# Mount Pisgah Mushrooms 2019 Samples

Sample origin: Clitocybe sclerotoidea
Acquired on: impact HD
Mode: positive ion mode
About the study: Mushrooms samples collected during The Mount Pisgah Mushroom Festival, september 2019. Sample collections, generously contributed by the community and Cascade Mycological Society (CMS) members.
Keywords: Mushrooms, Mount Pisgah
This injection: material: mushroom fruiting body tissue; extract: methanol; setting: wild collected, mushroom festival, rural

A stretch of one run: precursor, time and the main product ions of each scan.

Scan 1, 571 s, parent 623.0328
MZ	289.9310	331.9436	351.9502	393.9619	413.9719	415.9659	455.9809	457.9772	475.9886	477.9839	540.0035	541.0086	558.0148	623.0314
norm. int.	4	10	5	16	10	11	12	4	13	28	82	9	22	100

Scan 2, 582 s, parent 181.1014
MZ	72.9027	74.9193	95.9420	97.9385	100.9024	103.0244	113.9361	115.0260	115.9515	118.9142	120.0532	125.0338	128.9133	131.9477	136.9258	141.9330	159.9456
norm. int.	4	4	7	100	7	3	41	5	9	21	9	3	6	15	5	7	6

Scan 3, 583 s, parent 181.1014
MZ	95.9434	96.9072	97.9386	100.9028	103.0247	105.0419	113.9361	115.9525	116.9204	118.9155	120.0540	128.9117	131.9480	136.9269	141.9322	159.9425
norm. int.	10	3	100	9	6	4	42	4	5	10	6	8	12	9	6	3

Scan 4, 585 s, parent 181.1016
MZ	95.9426	97.9389	100.9032	103.0236	111.9415	113.9355	114.9354	115.9532	116.9457	118.9147	120.0535	121.0557	128.9111	131.9482	136.9280	141.9326	159.9484	176.9607
norm. int.	8	100	6	9	6	44	5	10	5	12	9	5	7	14	9	8	6	5

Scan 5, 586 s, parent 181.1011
MZ	74.9198	77.0060	95.9424	97.0352	97.9387	100.9032	105.0400	107.0578	113.9353	115.9512	118.9145	120.0537	125.0330	131.9472	135.0533	136.9273	141.9331	176.9600
norm. int.	7	5	5	6	100	8	5	7	52	6	19	15	7	13	5	6	7	6

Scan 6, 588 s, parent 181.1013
MZ	84.9274	90.9173	95.9433	97.9385	100.9043	103.0218	113.9358	115.9514	118.9157	120.0537	125.0325	128.9103	131.9469	132.9449	136.9282	137.9413	141.9314	159.9462
norm. int.	5	7	14	100	8	9	56	8	15	13	7	10	21	8	9	10	6	9

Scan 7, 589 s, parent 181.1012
MZ	56.9071	97.9385	100.9032	103.0264	111.9399	113.9358	115.9513	118.9152	120.0533	125.0348	128.9112	129.0452	131.9484	136.9279	140.9317	141.0005	141.9322	176.9575
norm. int.	7	100	12	6	7	37	12	14	16	5	5	5	14	8	6	5	11	5

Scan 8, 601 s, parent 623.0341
MZ	289.9333	331.9430	351.9523	353.9454	393.9637	413.9720	415.9664	455.9829	457.9834	475.9883	477.9854	478.9866	540.0054	541.0087	558.0177	623.0334
norm. int.	6	11	9	5	23	12	13	19	5	18	34	4	87	9	28	100
